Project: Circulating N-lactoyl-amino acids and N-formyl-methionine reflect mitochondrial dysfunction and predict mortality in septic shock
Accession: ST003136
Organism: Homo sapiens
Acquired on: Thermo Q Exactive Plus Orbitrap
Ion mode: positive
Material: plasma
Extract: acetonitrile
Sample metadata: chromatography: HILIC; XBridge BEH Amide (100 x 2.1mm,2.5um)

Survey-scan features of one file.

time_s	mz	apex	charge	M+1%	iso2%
160	132.048	5.0e4	-	-	-
162	116.071	9.1e5	1	5	-
162	167.093	1.8e5	1	12	-
162	243.047	3.4e4	-	-	-
164	283.052	4.9e4	-	-	-
164	211.119	3.8e4	-	-	-
165	267.077	1.9e5	1	12	-
165	128.954	1.7e5	-	-	-
165	144.928	6.9e4	-	-	-
165	303.149	5.7e4	-	-	-
166	451.325	6.7e5	1	18	3
166	142.061	3.1e5	1	6	-
166	204.134	3.0e5	1	9	-
166	107.967	1.3e5	-	-	-
166	168.063	1.3e5	-	-	-
166	245.095	1.3e5	1	16	-
166	512.335	8.6e4	1	31	-
166	467.348	7.9e4	-	-	-
166	305.161	6.1e4	-	-	-
166	495.289	5.5e4	-	-	-
166	257.101	5.3e4	-	-	-
167	128.082	1.1e6	1	5	-
167	300.217	7.4e5	-	-	-
167	235.119	3.1e5	1	11	-
167	199.108	1.2e5	-	-	-
167	291.223	1.1e5	-	-	-
167	291.253	9.3e4	-	-	-
167	212.103	7.8e4	-	-	-
169	84.081	3.7e4	-	-	-
171	234.085	1.3e5	-	-	-
171	137.046	1.2e5	-	-	-
171	167.074	9.1e4	-	-	-
171	154.098	8.3e4	-	-	-
171	183.074	6.3e4	-	-	-
171	248.168	5.8e4	-	-	-
171	189.056	5.2e4	-	-	-
171	310.183	3.6e4	-	-	-
171	208.097	3.3e4	-	-	-
172	472.303	1.1e6	1	29	5
172	414.300	4.5e5	1	27	-
172	314.171	3.1e5	1	14	-
172	285.071	3.1e5	-	-	-
172	132.987	2.9e5	-	-	-
172	433.314	2.6e5	1	17	-
172	271.165	2.5e5	1	15	-
172	293.147	2.4e5	1	15	-
172	137.071	2.1e5	-	-	-
172	494.285	1.9e5	-	-	-
172	121.028	1.3e5	-	-	-
172	525.171	1.1e5	1	34	-
172	85.028	1.1e5	-	-	-
172	239.091	9.4e4	-	-	-
172	135.997	9.4e4	-	-	-
172	301.045	6.9e4	-	-	-
172	290.230	6.0e4	-	-	-
172	585.265	5.5e4	-	-	-
172	198.062	5.2e4	-	-	-
172	370.048	5.0e4	-	-	-
172	334.138	4.4e4	-	-	-
172	712.403	4.3e4	1	50	-
172	207.105	3.9e4	-	-	-
172	309.007	3.4e4	-	-	-
172	309.121	3.3e4	-	-	-
174	180.066	6.3e5	1	9	-
174	263.089	4.0e5	1	15	-
174	224.029	3.7e5	1	11	-
174	479.229	1.6e5	1	33	-
174	360.274	1.4e5	1	21	-
174	464.129	1.1e5	1	26	-
174	240.003	8.2e4	-	-	-
174	486.111	6.8e4	-	-	-
174	245.186	5.8e4	-	-	-
174	279.063	4.9e4	-	-	-
174	734.385	3.9e4	1	42	-
174	495.379	3.7e4	-	-	-
174	279.084	3.6e4	-	-	-
175	105.034	5.4e5	-	-	-
175	100.039	4.7e4	-	-	-
175	139.048	4.3e4	-	-	-
176	508.375	5.8e4	-	-	-
176	194.085	5.4e4	-	-	-
176	315.087	3.8e4	-	-	-
177	143.082	1.2e5	-	-	-
177	386.124	9.1e4	-	-	-
177	81.045	9.1e4	-	-	-
177	188.054	6.0e4	-	-	-
177	326.057	5.8e4	-	-	-
177	215.070	5.3e4	-	-	-
177	197.084	5.2e4	-	-	-
177	485.294	4.2e4	-	-	-
177	259.165	4.0e4	-	-	-
177	196.061	3.5e4	-	-	-
177	489.246	3.5e4	-	-	-
179	324.059	8.4e5	-	-	-
179	166.072	2.7e5	-	-	-
179	187.108	4.7e4	-	-	-
179	176.043	4.0e4	-	-	-
180	286.104	9.6e5	1	11	-
180	330.098	4.4e4	-	-	-
180	135.092	4.3e4	-	-	-
180	173.043	4.0e4	-	-	-
180	281.147	3.4e4	-	-	-
181	185.092	1.2e5	-	-	-
181	146.980	4.3e4	-	-	-
182	283.104	8.3e5	1	10	-
182	202.180	7.3e5	1	11	-
182	321.060	5.4e5	1	12	8
182	341.157	4.3e5	1	13	-
182	141.139	1.9e5	-	-	-
182	136.062	1.4e5	-	-	-
182	325.063	1.0e5	-	-	-
182	145.076	6.5e4	-	-	-
182	195.077	6.2e4	-	-	-
182	344.156	5.6e4	-	-	-
182	312.126	4.0e4	-	-	-
182	165.091	3.9e4	-	-	-
182	214.069	3.5e4	-	-	-
184	583.255	6.4e5	1	38	-
184	246.109	6.4e5	1	10	-
184	279.132	5.6e5	1	12	-
184	122.081	5.3e5	1	4	-
184	359.124	1.7e5	-	-	-
184	144.982	8.9e4	-	-	-
184	528.317	7.6e4	-	-	-
184	288.088	6.9e4	-	-	-
184	295.106	6.3e4	-	-	-
184	581.239	6.0e4	-	-	-
184	289.071	5.5e4	-	-	-
184	299.237	5.5e4	-	-	-
184	605.237	5.4e4	-	-	-
184	430.162	5.1e4	-	-	-
184	200.997	5.0e4	-	-	-
184	218.048	4.9e4	-	-	-
184	583.757	4.5e4	-	-	-
184	286.074	4.2e4	-	-	-
184	227.029	3.4e4	-	-	-
185	258.153	7.8e4	-	-	-
185	533.272	5.0e4	-	-	-
185	197.001	4.0e4	-	-	-
186	174.103	1.7e5	-	-	-
186	199.001	1.5e5	-	-	-
186	305.197	1.3e5	-	-	-
186	160.025	7.4e4	-	-	-
186	494.084	6.6e4	-	-	-
186	137.040	5.6e4	-	-	-
186	269.126	4.8e4	-	-	-
186	284.150	4.6e4	-	-	-
186	181.061	4.5e4	-	-	-
187	295.066	4.9e5	1	18	-
187	104.992	2.2e5	-	-	-
187	75.055	1.9e5	-	-	-
187	202.086	1.7e5	-	-	-
187	308.183	1.4e5	1	17	-
187	181.010	1.3e5	-	-	-
187	200.054	1.3e5	-	-	-
187	307.053	1.1e5	-	-	-
187	190.050	1.0e5	-	-	-
187	218.081	9.9e4	-	-	-
187	177.000	9.1e4	-	-	-
187	547.153	7.2e4	-	-	-
187	188.176	6.4e4	-	-	-
187	582.246	5.8e4	-	-	-
187	315.203	5.1e4	-	-	-
187	126.066	4.9e4	-	-	-
187	130.065	4.7e4	-	-	-
187	110.071	4.0e4	-	-	-
187	641.214	3.6e4	-	-	-
187	216.123	3.4e4	-	-	-
189	226.069	3.4e5	-	-	-
189	138.043	3.0e5	-	-	-
189	125.071	1.8e5	-	-	-
189	118.065	1.4e5	-	-	-
189	182.104	1.4e5	-	-	-
189	325.017	9.8e4	-	-	-
189	267.009	9.0e4	-	-	-
189	641.308	5.8e4	-	-	-
189	106.037	5.6e4	-	-	-
189	132.066	5.2e4	-	-	-
189	243.134	4.5e4	-	-	-
189	110.035	3.6e4	-	-	-
189	213.160	3.5e4	-	-	-
189	130.050	3.3e4	-	-	-
190	257.113	9.2e5	-	-	-
190	138.055	4.6e5	-	-	-
190	396.163	4.0e5	-	-	-
190	495.147	3.4e5	-	-	-
190	186.076	2.7e5	-	-	-
190	248.078	1.6e5	-	-	-
190	313.085	9.8e4	-	-	-
190	127.123	8.6e4	-	-	-
190	472.102	6.6e4	-	-	-
190	144.066	5.0e4	-	-	-
191	80.948	6.0e5	-	-	-
191	370.208	4.0e5	-	-	-
191	188.071	3.1e5	-	-	-
191	245.077	3.1e5	-	-	-
191	274.201	2.5e5	1	11	-
191	82.945	2.3e5	-	-	-
191	96.922	2.3e5	-	-	-
191	251.102	9.3e4	-	-	-
192	114.055	5.0e5	-	-	-
192	397.244	3.1e5	-	-	-
192	193.163	2.7e5	-	-	-
192	158.118	1.8e5	-	-	-
193	227.136	8.7e5	-	-	-
193	152.022	7.2e5	-	-	-
193	114.056	5.9e5	-	-	-
193	114.153	2.7e5	-	-	-
193	199.144	2.5e5	-	-	-
193	177.075	1.6e5	-	-	-
193	306.170	1.3e5	-	-	-
194	332.243	8.8e5	1	24	-
194	371.166	6.1e5	-	-	-
194	112.050	4.6e5	-	-	-
194	307.066	2.4e5	-	-	-
194	155.093	2.2e5	-	-	-
194	302.196	1.6e5	-	-	-
196	114.074	1.1e6	-	-	-
196	339.141	8.2e5	-	-	-
196	226.082	3.9e5	-	-	-
196	543.150	2.5e5	-	-	-
196	258.108	2.3e5	-	-	-
196	72.044	7.7e4	-	-	-
198	227.113	1.1e6	-	-	-
198	114.734	6.8e5	-	-	-
198	113.404	6.6e5	-	-	-
198	279.131	2.6e5	-	-	-
198	111.055	1.9e5	-	-	-
199	330.227	4.0e5	1	23	-
199	99.043	3.2e5	-	-	-
199	484.290	1.9e5	-	-	-
199	102.103	1.8e5	-	-	-
200	356.192	2.2e5	-	-	-
201	127.123	2.6e5	-	-	-
201	256.300	1.4e5	-	-	-
201	79.228	1.2e5	-	-	-
201	528.317	8.9e4	-	-	-
201	79.449	8.3e4	-	-	-
201	100.077	7.9e4	-	-	-
201	432.310	7.3e4	-	-	-
203	272.186	3.5e5	-	-	-
203	710.071	2.4e5	-	-	-
203	240.071	1.2e5	-	-	-
203	79.006	1.1e5	-	-	-
203	96.044	1.1e5	-	-	-
203	167.070	9.9e4	-	-	-
203	285.258	7.2e4	-	-	-
204	312.130	8.0e5	1	15	-
204	124.087	3.4e5	-	-	-
204	180.088	2.2e5	-	-	-
204	142.086	2.0e5	-	-	-
204	351.066	6.3e4	-	-	-
205	241.107	2.3e5	-	-	-
205	211.071	1.6e5	-	-	-
205	133.050	1.6e5	-	-	-
205	157.061	1.4e5	-	-	-
205	156.077	1.2e5	-	-	-
205	121.040	5.3e4	-	-	-
206	229.082	2.9e5	-	-	-
206	239.091	2.2e5	1	11	-
206	160.133	1.2e5	-	-	-
206	97.028	1.1e5	-	-	-
206	367.223	8.6e4	-	-	-
206	292.154	3.6e4	-	-	-
207	100.112	3.3e5	-	-	-
207	120.011	1.3e5	-	-	-
207	299.237	9.7e4	-	-	-
207	122.024	7.9e4	-	-	-
207	284.149	5.7e4	-	-	-
207	378.177	3.4e4	-	-	-
207	228.232	3.4e4	-	-	-
209	125.164	4.8e5	-	-	-
209	139.050	3.1e5	-	-	-
209	259.093	2.8e5	1	12	-
209	489.128	2.1e5	-	-	-
209	472.102	1.7e5	1	25	-
209	127.098	1.6e5	-	-	-
209	159.051	1.4e5	-	-	-
209	179.147	1.2e5	-	-	-
209	296.070	1.1e5	-	-	-
209	223.072	7.6e4	-	-	-
209	224.128	6.5e4	-	-	-
209	165.076	5.9e4	-	-	-
209	127.073	5.6e4	-	-	-
209	87.092	5.0e4	-	-	-
209	175.054	4.6e4	-	-	-
209	140.034	4.6e4	-	-	-
209	164.057	3.7e4	-	-	-
209	193.061	3.4e4	-	-	-
209	361.274	3.3e4	-	-	-
211	206.102	5.7e4	-	-	-
211	200.092	3.9e4	-	-	-
212	603.293	2.0e5	1	30	-
212	102.128	1.7e5	-	-	-
212	621.303	1.3e5	-	-	-
212	376.096	1.3e5	-	-	-
212	171.088	1.2e5	-	-	-
212	416.316	9.1e4	-	-	-
212	143.082	6.2e4	-	-	-
212	318.228	5.4e4	-	-	-
212	182.052	4.6e4	-	-	-
214	163.042	9.2e5	1	8	5
214	126.066	4.0e5	-	-	-
214	91.054	3.2e5	-	-	-
214	154.072	2.8e5	-	-	-
214	298.115	2.3e5	-	-	-
214	583.255	2.2e5	1	41	-
214	133.032	2.0e5	-	-	-
214	285.027	9.8e4	-	-	-
214	452.603	7.6e4	-	-	-
214	430.295	7.2e4	-	-	-
214	713.093	5.3e4	-	-	-
214	145.032	4.8e4	-	-	-
214	715.091	4.8e4	-	-	-
214	149.071	4.6e4	-	-	-
214	103.021	4.2e4	-	-	-
214	136.062	4.0e4	-	-	-
214	720.019	3.4e4	-	-	-
214	115.021	3.3e4	-	-	-
215	342.044	1.0e6	-	-	-
215	118.123	4.9e5	-	-	-
215	112.051	4.2e5	-	-	-
215	133.043	3.5e5	-	-	-
215	182.067	3.2e5	-	-	-
215	344.041	2.6e5	-	-	-
215	158.118	1.9e5	-	-	-
215	148.043	1.2e5	-	-	-
215	341.044	9.6e4	-	-	-
215	79.672	9.1e4	-	-	-
215	78.784	8.3e4	-	-	-
215	207.049	7.9e4	-	-	-
215	331.231	7.4e4	-	-	-
215	90.091	7.4e4	-	-	-
215	606.061	6.5e4	-	-	-
215	244.093	6.5e4	-	-	-
215	112.112	6.2e4	-	-	-
215	597.303	6.1e4	-	-	-
215	313.545	4.5e4	-	-	-
215	174.058	3.9e4	-	-	-
215	399.041	3.8e4	-	-	-
215	412.081	3.5e4	-	-	-
216	447.118	5.3e5	1	20	-
216	192.069	2.3e5	-	-	-
216	227.175	1.8e5	-	-	-
216	197.129	1.3e5	-	-	-
216	873.075	1.2e5	-	-	-
216	167.091	1.0e5	-	-	-
216	419.552	7.1e4	-	-	-
216	192.105	6.6e4	-	-	-
216	156.011	5.8e4	-	-	-
216	417.555	5.4e4	-	-	-
216	196.067	5.4e4	-	-	-
217	245.150	7.9e5	1	12	-
217	259.104	3.8e5	1	13	-
217	509.335	1.4e5	-	-	-
217	257.226	1.1e5	-	-	-
217	443.057	6.0e4	-	-	-
217	108.044	5.2e4	-	-	-
217	185.067	4.4e4	-	-	-
219	432.311	3.5e5	-	-	-
219	414.300	2.3e5	1	37	-
219	464.192	2.2e5	1	29	-
219	110.035	1.5e5	-	-	-
219	870.078	5.4e4	-	-	-
219	552.559	3.9e4	-	-	-
219	104.053	3.6e4	-	-	-
220	393.050	1.1e6	-	-	-
220	199.083	1.1e6	1	8	-
220	391.053	1.0e6	-	-	-
220	91.054	1.0e6	-	-	-
220	181.072	9.1e5	1	8	-
220	501.054	8.6e5	-	-	-
220	497.059	8.5e5	-	-	-
220	227.091	7.3e5	-	-	-
220	442.059	6.7e5	-	-	-
220	707.076	6.5e5	1	10	-
220	158.154	6.3e5	-	-	-
220	395.047	5.8e5	-	-	-
220	552.060	5.2e5	-	-	-
220	554.057	4.8e5	1	48	41
220	503.051	4.2e5	-	-	-
220	551.062	3.8e5	-	-	-
220	135.030	3.6e5	-	-	-
220	157.072	3.2e5	-	-	-
220	79.228	3.1e5	-	-	-
220	495.062	3.0e5	-	-	-
220	79.006	2.4e5	-	-	-
220	79.450	2.2e5	-	-	-
220	660.064	2.2e5	-	-	-
220	147.065	2.2e5	-	-	-
220	605.062	2.1e5	-	-	-
220	225.123	1.9e5	-	-	-
220	658.066	1.8e5	-	-	-
220	289.041	1.8e5	-	-	-
220	397.044	1.8e5	-	-	-
220	478.197	1.6e5	1	26	-
220	219.076	1.5e5	-	-	-
220	270.101	1.5e5	-	-	-
220	319.165	1.5e5	-	-	-
220	505.048	1.4e5	-	-	-
